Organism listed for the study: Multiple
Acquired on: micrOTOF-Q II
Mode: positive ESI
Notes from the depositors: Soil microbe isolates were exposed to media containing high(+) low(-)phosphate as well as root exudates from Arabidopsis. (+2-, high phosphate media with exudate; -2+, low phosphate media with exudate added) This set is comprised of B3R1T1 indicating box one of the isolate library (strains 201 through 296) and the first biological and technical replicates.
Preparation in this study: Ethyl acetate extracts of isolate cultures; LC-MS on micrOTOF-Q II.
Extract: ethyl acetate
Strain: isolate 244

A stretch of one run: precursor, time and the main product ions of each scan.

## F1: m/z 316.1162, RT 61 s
316.1196/100
260.0566/88
262.0567/20
154.0055/12
197.0757/12
295.9167/10
261.0561/10
289.9004/9
196.0773/8
300.0750/6
277.9109/5
163.1094/5
198.0851/5
155.0135/5
259.0518/5

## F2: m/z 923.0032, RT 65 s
565.9679/100
923.0139/100
677.9760/71
789.9922/62
545.9421/45
744.9145/43
321.9297/41
543.9631/40
678.9615/32
250.9167/27
411.9744/24
808.0104/24

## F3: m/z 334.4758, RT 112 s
202.1050/100
123.1062/46
145.0422/42
193.1334/32
294.9153/31
313.1089/31
285.1867/29
203.1058/24
324.2162/24
284.1875/20
276.9099/19
184.1352/14
302.1877/13
312.9240/13
120.0500/12
124.1124/12
258.9055/12
303.1236/11

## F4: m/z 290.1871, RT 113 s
202.1049/100
145.0434/54
143.0874/29
123.1096/22
193.1351/18
243.1414/15
203.1067/13
146.0462/11
284.1865/10
245.1473/9
184.1291/8
285.1908/8
156.0946/6
228.1282/6
220.0710/6
237.8156/6
144.0536/6
162.0698/5

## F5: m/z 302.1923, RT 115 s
202.1035/100
123.1097/50
216.1211/48
193.1313/28
145.0420/19
302.1953/15
203.1074/11
156.0929/10
159.0641/10
228.1353/9
206.0959/9
227.1343/9
246.1432/8
272.9051/6
232.9321/6
212.9207/5
245.1508/5
217.1311/5

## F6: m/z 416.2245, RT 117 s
202.1061/100
216.1235/88
145.0462/31
159.0624/27
217.1233/19
123.1111/16
242.1365/15
176.0901/12
285.1872/12
252.8883/9
284.6846/9
305.8065/9
160.0636/9
336.8870/8
292.8374/8
327.8961/8
352.1899/8
324.8443/7

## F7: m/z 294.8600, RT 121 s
202.1049/100
145.0478/50
143.0877/36
123.1058/26
245.1450/17
284.1844/15
159.0623/13
216.1213/12
250.1555/10
120.0486/10
184.1310/10
243.1373/10
228.1294/8
162.0750/8
271.1743/7
246.1528/7
172.9620/7
171.0057/7

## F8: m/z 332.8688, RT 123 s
202.1040/100
143.0892/87
216.1197/50
159.0604/33
284.1838/26
123.1098/24
145.0448/20
245.1440/18
227.1370/18
276.9119/16
320.0936/15
324.2170/15
285.1842/14
290.8944/13
250.1564/13
294.9166/12
184.1253/12
242.1330/12

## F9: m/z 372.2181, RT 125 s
283.0735/100
301.0839/99
319.0949/66
354.8873/50
202.1075/33
347.0999/19
284.0771/18
336.8758/17
302.0908/16
318.8657/16
123.1057/13
338.9109/12
333.1054/11
320.8709/10
352.1584/10
331.0779/10
270.8803/10
216.1234/9

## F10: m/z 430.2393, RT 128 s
216.1209/100
430.2416/23
159.0559/15
217.1238/12
242.1374/9
123.1098/9
176.0859/7
184.1278/7
428.2274/6
332.8509/6
115.0319/5
145.0462/5
202.0991/5
245.1454/5
310.1467/5
327.8228/5
303.1836/5
284.1858/4

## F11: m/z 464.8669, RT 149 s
412.2828/100
337.2489/64
319.2344/29
413.2921/17
314.8483/14
342.8610/12
394.2661/11
295.2265/11
353.1591/10
158.0742/10
430.3053/10
327.2380/9
355.2626/9
342.3064/9
389.1817/9
338.2686/8
224.1274/8
293.2223/8

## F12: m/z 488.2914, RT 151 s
488.2976/100
413.2688/8
470.2864/8
412.2847/3
471.2906/2
337.2532/2
486.2542/2
392.8353/2
414.2773/2
319.2436/1
428.8568/1
431.2762/1
368.8856/1
393.8333/1
410.8369/1
430.2903/1
426.2973/1
320.2453/1

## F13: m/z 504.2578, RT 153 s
504.2633/100
486.2532/21
487.2616/5
450.2280/3
468.2345/3
442.2640/2
424.2452/2
440.2473/1
458.2460/1
145.0460/1
460.2840/1
452.2371/1
488.2554/1
469.2393/1
488.1134/1
303.1139/1
459.2285/1
502.2044/1

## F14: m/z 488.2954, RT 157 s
488.2943/100
428.8452/16
470.2838/13
413.2631/9
410.8409/8
468.3753/7
392.8243/7
446.8640/7
429.8587/6
368.8735/6
374.8255/6
305.8521/6
332.8546/5
344.8112/5
360.7706/5
430.8462/5
464.8566/5
378.1936/5

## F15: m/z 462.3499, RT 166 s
362.2682/100
363.2757/19
266.1772/15
306.2050/10
322.2422/10
219.1743/7
123.1105/7
253.8855/6
288.0782/5
336.8438/5
388.8543/5
273.8466/5
321.8403/5
324.8435/5
366.1297/5
284.3253/5
400.9517/5
267.1889/4

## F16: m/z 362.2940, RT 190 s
340.3152/100
283.2622/77
302.1971/33
341.3238/32
335.1513/28
317.1419/28
284.2625/23
353.1632/16
303.1935/15
123.1095/10
354.1598/10
336.1473/8
323.1593/8
301.1766/8
128.0975/7
234.1821/6
262.0664/6
267.8564/6

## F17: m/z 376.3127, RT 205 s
368.3524/100
311.2971/62
302.1977/47
369.3528/25
312.2985/14
202.1109/10
370.3668/7
313.1930/5
303.1970/5
326.2649/4
124.1199/4

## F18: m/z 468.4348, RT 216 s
368.3537/100
311.2962/66
369.3566/27
312.2997/16
328.3212/13
329.3267/4
370.3579/3
412.3768/2

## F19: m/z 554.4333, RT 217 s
340.3209/100
283.2662/49
551.3539/25
341.3265/22
554.4346/11
366.3388/11
552.3718/10
284.2720/6
123.1115/5
552.6370/4
351.8331/4
354.3544/4
472.8073/3

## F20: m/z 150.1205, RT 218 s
150.1227/100
135.0987/66
134.0912/12
136.1017/5
120.0716/2

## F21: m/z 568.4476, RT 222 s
368.3505/100
311.2943/37
369.3562/27
394.3642/9
312.2929/7
370.3523/6
565.3668/5
328.3169/4
123.1083/4
354.3322/4
395.3792/3

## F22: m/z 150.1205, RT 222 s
150.1238/100
135.0987/75
134.0878/18
136.1041/7
120.0713/4

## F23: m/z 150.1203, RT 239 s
135.0986/100
150.1238/100
134.0879/11
136.1003/8
120.0725/6
133.0809/4
122.0819/2

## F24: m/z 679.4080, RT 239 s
677.4070/100
150.1213/54
583.7668/19

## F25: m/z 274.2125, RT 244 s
274.2161/100
258.1830/21
259.1905/15
260.1928/3
244.1672/2
141.0892/1
231.1546/1
245.1714/1
218.1606/1

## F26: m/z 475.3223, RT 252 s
475.3277/100
472.2568/13
473.2841/6

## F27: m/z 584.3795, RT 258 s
519.2591/100
520.2592/16
581.3574/6
582.3477/5
581.9976/5
498.2799/3
301.2090/3
540.2880/3
581.5317/2
368.3549/2
496.2923/2

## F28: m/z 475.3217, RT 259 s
363.1711/100
307.1078/78
251.0439/68
364.1733/19
308.1111/16
252.0483/6
419.2344/5
362.1893/5
475.3210/4
365.1773/3
306.1213/2

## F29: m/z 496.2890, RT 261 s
441.2181/100
442.2186/18

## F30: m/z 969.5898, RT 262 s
497.2826/100
496.2956/54
498.2879/18
519.2709/15
499.2760/11
441.2124/9
921.5886/6
442.2180/6
385.1435/5
567.7374/3
